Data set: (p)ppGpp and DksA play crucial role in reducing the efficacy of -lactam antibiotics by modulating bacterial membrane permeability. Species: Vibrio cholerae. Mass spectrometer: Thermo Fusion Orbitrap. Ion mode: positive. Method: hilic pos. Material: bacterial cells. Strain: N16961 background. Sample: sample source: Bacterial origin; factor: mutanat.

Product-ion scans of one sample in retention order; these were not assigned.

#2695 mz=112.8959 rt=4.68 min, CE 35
x=112.8959 y=999
x=85.0768 y=285
x=68.0727 y=267

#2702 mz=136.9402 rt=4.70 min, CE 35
x=119.0356 y=999
x=121.0891 y=452
x=81.0703 y=362
x=110.0357 y=321

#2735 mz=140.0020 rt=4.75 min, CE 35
x=69.0336 y=999
x=60.0099 y=607
x=134.9265 y=601
x=131.1766 y=551
x=89.9714 y=505

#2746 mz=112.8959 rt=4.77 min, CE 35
x=112.8961 y=999
x=71.8865 y=350
x=70.9360 y=273

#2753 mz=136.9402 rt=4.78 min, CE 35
x=119.0356 y=999
x=81.0701 y=467
x=106.0436 y=343

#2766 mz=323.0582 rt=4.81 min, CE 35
x=112.8960 y=999
x=114.8935 y=739
x=323.0587 y=668
x=89.0600 y=479
x=301.9850 y=267
x=117.8722 y=224
x=69.9209 y=221
x=203.8702 y=210
x=124.0236 y=197
x=107.8473 y=194

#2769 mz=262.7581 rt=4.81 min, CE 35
x=112.8962 y=999
x=114.8936 y=513
x=59.0494 y=153
x=60.0527 y=109
x=245.7434 y=69
x=108.9248 y=68

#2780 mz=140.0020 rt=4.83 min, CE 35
x=121.0461 y=999
x=66.9701 y=858
x=68.0194 y=826
x=61.9527 y=795
x=65.0287 y=780
x=69.0338 y=768

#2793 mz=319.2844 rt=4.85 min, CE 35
x=112.8961 y=999
x=59.0494 y=263
x=149.9903 y=260
x=149.9976 y=215
x=155.0046 y=181
x=150.9959 y=177
x=81.9373 y=165
x=293.7342 y=163
x=278.0309 y=161

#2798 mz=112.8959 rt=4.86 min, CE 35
x=112.8961 y=999
x=95.0243 y=747
x=53.9718 y=388
x=80.0841 y=364

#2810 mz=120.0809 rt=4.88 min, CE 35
x=120.0812 y=999
x=103.0545 y=816
x=54.9643 y=541
x=101.9558 y=510

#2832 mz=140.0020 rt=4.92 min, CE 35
x=69.0337 y=999
x=114.9118 y=743
x=133.8669 y=716
x=120.0829 y=641

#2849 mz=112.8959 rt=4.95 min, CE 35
x=95.0243 y=999
x=112.8961 y=991
x=79.9005 y=485
x=76.9516 y=472
x=76.9816 y=449
x=93.0040 y=418

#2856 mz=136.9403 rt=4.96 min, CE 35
x=119.0355 y=999
x=94.0402 y=679
x=110.0351 y=388
x=67.0294 y=273
x=55.0293 y=257
x=52.9587 y=251

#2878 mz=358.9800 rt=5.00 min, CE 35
x=116.0533 y=999
x=88.0220 y=481
x=358.9811 y=440
x=229.9740 y=125
x=149.9935 y=113
x=112.8962 y=111
x=149.9782 y=96
x=128.9379 y=93
x=149.9702 y=89
x=340.9647 y=86
x=281.7812 y=83
x=334.2912 y=83
x=322.9411 y=79
x=183.8458 y=77
x=223.1893 y=77
x=59.9906 y=71
x=107.8589 y=70

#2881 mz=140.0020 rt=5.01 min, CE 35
x=69.0338 y=999
x=69.6516 y=771
x=116.6485 y=763
x=129.2373 y=728
x=64.2744 y=659

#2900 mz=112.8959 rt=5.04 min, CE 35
x=112.8961 y=999
x=95.0243 y=304
x=102.0967 y=285
x=60.9894 y=254
x=55.9684 y=247

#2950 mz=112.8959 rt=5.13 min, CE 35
x=112.8959 y=999
x=95.0245 y=408
x=75.9671 y=269
x=61.8921 y=259

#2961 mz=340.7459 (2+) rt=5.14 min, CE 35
x=114.8936 y=999
x=340.7474 y=754
x=112.8960 y=702
x=173.5359 y=528
x=58.0654 y=360
x=641.0820 y=234
x=541.3516 y=226
x=54.7731 y=220
x=252.2183 y=214
x=168.3408 y=211
x=205.6029 y=205
x=147.3944 y=203
x=292.6507 y=201
x=140.4288 y=198
x=213.7298 y=197
x=73.6891 y=195
x=51.9922 y=194
x=146.5433 y=190
x=62.6523 y=189
x=165.0108 y=188
x=69.4034 y=187
x=630.4628 y=179

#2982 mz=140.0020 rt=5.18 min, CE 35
x=69.0337 y=999
x=70.8890 y=458
x=90.1200 y=410
x=106.0559 y=410

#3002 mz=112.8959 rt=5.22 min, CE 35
x=112.8962 y=999
x=106.9855 y=297
x=110.0929 y=248
x=61.0066 y=233

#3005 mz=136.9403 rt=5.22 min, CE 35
x=119.0356 y=999
x=125.9176 y=377

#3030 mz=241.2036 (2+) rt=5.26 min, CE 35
x=58.0655 y=999
x=342.2652 y=368
x=98.9758 y=271
x=123.1174 y=251
x=241.2046 y=239
x=81.0703 y=235
x=116.9865 y=95
x=84.0810 y=87
x=343.2680 y=72
x=177.0075 y=59
x=140.1440 y=45
x=140.0020 y=31
x=59.0686 y=25
x=95.0857 y=25
x=57.0701 y=24
x=124.1207 y=23
x=51.9991 y=23
x=79.0544 y=21
x=300.7265 y=20
x=69.0702 y=20

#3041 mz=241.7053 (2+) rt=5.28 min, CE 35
x=58.0655 y=999
x=342.2650 y=428
x=81.0703 y=256
x=98.9759 y=252
x=123.1174 y=233
x=343.2683 y=99
x=116.9863 y=95
x=241.7064 y=93
x=84.0810 y=72
x=95.0860 y=58
x=177.0077 y=48
x=158.0134 y=45
x=59.0688 y=44
x=429.7817 y=38
x=140.0022 y=35
x=134.9968 y=34
x=157.1224 y=33
x=140.1435 y=32
x=330.8651 y=32
x=53.3112 y=30
x=372.5883 y=30
x=93.3344 y=30

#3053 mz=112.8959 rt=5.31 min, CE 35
x=112.8962 y=999
x=94.0051 y=434
x=66.8869 y=350

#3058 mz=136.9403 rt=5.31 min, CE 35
x=119.0356 y=999
x=95.0858 y=494
x=81.0703 y=447
x=94.0402 y=338
x=82.8732 y=329
x=103.9431 y=321
x=91.0543 y=313
x=116.9490 y=310
x=54.9978 y=301
x=87.1174 y=299

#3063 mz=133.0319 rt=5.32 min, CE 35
x=86.0968 y=999
x=87.0266 y=841
x=61.0109 y=397
x=88.0215 y=324
x=64.9603 y=323
x=66.8928 y=307

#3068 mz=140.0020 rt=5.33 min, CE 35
x=82.3612 y=999
x=53.5758 y=936
x=74.5479 y=909
x=50.2113 y=881
x=112.4741 y=817
x=60.5465 y=790
x=62.1729 y=776
x=119.3748 y=749

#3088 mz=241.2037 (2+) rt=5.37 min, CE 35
x=98.9759 y=999
x=116.9865 y=395
x=177.0076 y=229
x=140.0022 y=137
x=134.9969 y=111
x=58.0655 y=106
x=158.0130 y=77
x=241.2044 y=72
x=328.6284 y=66
x=66.1780 y=62
x=350.5097 y=60
x=95.9013 y=58
x=103.2515 y=56
x=54.0590 y=56
x=124.8330 y=56
x=360.5500 y=56
x=267.8425 y=56
x=202.3103 y=55
x=263.1796 y=55
x=373.9771 y=54
x=103.0698 y=53
x=405.4238 y=52

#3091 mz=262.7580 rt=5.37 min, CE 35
x=112.8963 y=999
x=114.8936 y=461
x=59.0493 y=154
x=176.7856 y=67
x=191.8501 y=64
x=177.1256 y=58
x=115.0609 y=58
x=112.9712 y=56
x=225.0930 y=54
x=182.9127 y=54
x=205.7724 y=54
x=104.0405 y=54
x=122.0301 y=52

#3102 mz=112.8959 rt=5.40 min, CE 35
x=112.8961 y=999
x=78.0864 y=371
x=92.8905 y=327

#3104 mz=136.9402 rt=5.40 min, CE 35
x=119.0357 y=999
x=81.0702 y=877
x=82.0405 y=530
x=68.9832 y=493

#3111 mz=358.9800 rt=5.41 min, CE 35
x=116.0534 y=999
x=358.9818 y=381
x=88.0218 y=338
x=229.9740 y=145
x=211.8604 y=104
x=118.9266 y=97
x=87.0406 y=95
x=112.8965 y=92
x=152.8634 y=90
x=63.9500 y=83
x=166.9901 y=82
x=170.8221 y=81

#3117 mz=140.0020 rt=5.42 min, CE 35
x=69.0338 y=999
x=112.8543 y=718
x=53.0080 y=653
x=113.1246 y=628

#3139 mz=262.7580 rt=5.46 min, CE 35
x=112.8963 y=999
x=114.8936 y=467
x=59.0494 y=179
x=194.1068 y=58
x=90.0777 y=57
x=106.9733 y=55

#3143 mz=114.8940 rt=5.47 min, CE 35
x=69.0701 y=999
x=79.0545 y=972
x=96.0811 y=584
x=55.0545 y=410
x=114.8934 y=313
x=97.0652 y=273
x=88.9220 y=260

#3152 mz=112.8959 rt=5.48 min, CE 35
x=112.8960 y=999
x=96.0643 y=255

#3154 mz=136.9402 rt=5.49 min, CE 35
x=119.0357 y=999
x=95.0858 y=635
x=63.0187 y=525
x=52.9287 y=481
x=60.0720 y=434

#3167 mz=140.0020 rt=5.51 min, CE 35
x=69.0338 y=999
x=56.9650 y=778
x=66.0167 y=642
x=70.9647 y=635

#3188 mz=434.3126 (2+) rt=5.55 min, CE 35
x=59.0607 y=999
x=112.8962 y=713
x=114.8934 y=283
x=434.3140 y=225
x=825.4017 y=116
x=64.4483 y=96
x=169.7338 y=95
x=57.9469 y=93
x=457.7141 y=91
x=457.0045 y=91
x=573.6987 y=91
x=276.3812 y=90
x=364.1640 y=89
x=53.4615 y=88
x=302.9757 y=88
x=428.5162 y=87
x=416.3907 y=87
x=182.3177 y=87
x=63.5836 y=84
x=76.8705 y=84
x=141.9024 y=83
x=99.8511 y=81

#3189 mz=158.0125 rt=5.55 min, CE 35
x=58.0654 y=999
x=59.0494 y=456
x=70.0384 y=409
x=72.0811 y=391

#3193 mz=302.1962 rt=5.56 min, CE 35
x=112.8960 y=999
x=64.9489 y=319
x=177.2048 y=319
x=259.3047 y=315
x=241.9081 y=294
x=168.9613 y=289
x=201.0575 y=278
x=295.6784 y=275
x=149.0807 y=274
x=195.0771 y=272
x=67.0669 y=270

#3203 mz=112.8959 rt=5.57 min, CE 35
x=112.8960 y=999
x=97.8890 y=221

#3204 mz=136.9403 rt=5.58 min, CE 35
x=81.0703 y=999
x=91.0546 y=557
x=119.0357 y=495
x=69.0448 y=418
x=127.9506 y=397
x=53.0603 y=363

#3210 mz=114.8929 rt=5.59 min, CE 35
x=69.0702 y=999
x=79.0547 y=997
x=96.0810 y=789
x=55.0546 y=463
x=114.8933 y=279
x=95.0495 y=278

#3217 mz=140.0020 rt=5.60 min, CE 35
x=93.3805 y=999
x=57.2836 y=896
x=89.2680 y=855
x=58.8653 y=834
x=62.4283 y=828
x=133.4374 y=826
x=88.5897 y=808
x=73.1606 y=807
x=122.5513 y=804

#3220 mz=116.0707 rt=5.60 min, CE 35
x=70.0656 y=999
x=116.0712 y=110

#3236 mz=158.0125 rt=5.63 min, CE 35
x=70.0655 y=999
x=116.0708 y=369
x=58.0653 y=316
x=118.8493 y=162

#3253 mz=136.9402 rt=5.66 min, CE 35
x=81.0701 y=999
x=119.0357 y=728
x=80.0483 y=590

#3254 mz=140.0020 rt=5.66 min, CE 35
x=69.0338 y=999
x=56.6287 y=861
x=74.1902 y=796
x=83.8174 y=770
x=56.4326 y=754
x=126.2386 y=751
x=100.1823 y=732
x=108.7807 y=694
x=57.9816 y=691
x=79.1685 y=665
x=70.3109 y=648

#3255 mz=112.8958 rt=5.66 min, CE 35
x=112.8963 y=999
x=62.0038 y=295
x=102.0410 y=294
x=87.9866 y=293
x=88.8772 y=243

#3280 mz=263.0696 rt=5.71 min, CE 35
x=112.8963 y=999
x=114.8936 y=436
x=142.0327 y=105
x=80.0498 y=81
x=208.7737 y=75

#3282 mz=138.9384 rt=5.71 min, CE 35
x=69.0339 y=999
x=94.9300 y=616
x=96.8109 y=487
x=50.4593 y=453
x=77.8537 y=426
x=91.2036 y=419
x=135.5127 y=410
x=91.3615 y=407
x=71.7342 y=403
x=71.7375 y=391

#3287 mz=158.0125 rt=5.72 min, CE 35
x=70.0655 y=999
x=112.0872 y=781
x=58.0654 y=576
x=59.0493 y=374
x=139.9232 y=316
x=56.8895 y=306
x=102.0914 y=288
x=77.8979 y=277

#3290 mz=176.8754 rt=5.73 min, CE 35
x=176.8759 y=999
x=101.9552 y=260
x=118.0864 y=237
x=140.0446 y=204
x=169.1795 y=199

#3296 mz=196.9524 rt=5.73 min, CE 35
x=108.7362 y=999
x=110.8852 y=981
x=60.2084 y=931
x=114.4992 y=931
x=141.3273 y=885
x=158.1458 y=879
x=110.4406 y=858
x=114.5044 y=843
x=51.5696 y=818
x=107.6877 y=790

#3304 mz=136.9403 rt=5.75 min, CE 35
x=81.0703 y=999

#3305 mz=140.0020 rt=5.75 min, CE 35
x=111.1503 y=999
x=67.8916 y=949
x=69.0337 y=850
x=58.0718 y=771

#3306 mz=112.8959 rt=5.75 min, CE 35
x=112.8965 y=999
x=68.0188 y=216
x=65.9379 y=181
x=50.9939 y=180

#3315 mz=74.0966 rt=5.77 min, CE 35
x=74.0969 y=999
x=52.9970 y=160

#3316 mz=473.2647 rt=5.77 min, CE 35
x=59.0608 y=999
x=112.8961 y=289
x=114.8934 y=268
x=92.9764 y=117
x=244.8991 y=104
x=269.7832 y=102
x=176.8750 y=98
x=317.6948 y=93
x=53.0428 y=85

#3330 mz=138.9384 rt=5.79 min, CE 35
x=69.0338 y=999
x=121.0399 y=598
x=56.0132 y=534
x=78.9790 y=490
x=115.8600 y=443
x=110.9865 y=366

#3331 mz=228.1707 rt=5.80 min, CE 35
x=100.0761 y=999
x=228.1714 y=873
x=112.8961 y=623
x=55.9539 y=412
x=201.0587 y=386
x=55.9509 y=385
x=129.1027 y=378
x=225.9917 y=369
x=55.9100 y=356
x=144.8658 y=338
x=55.9670 y=308
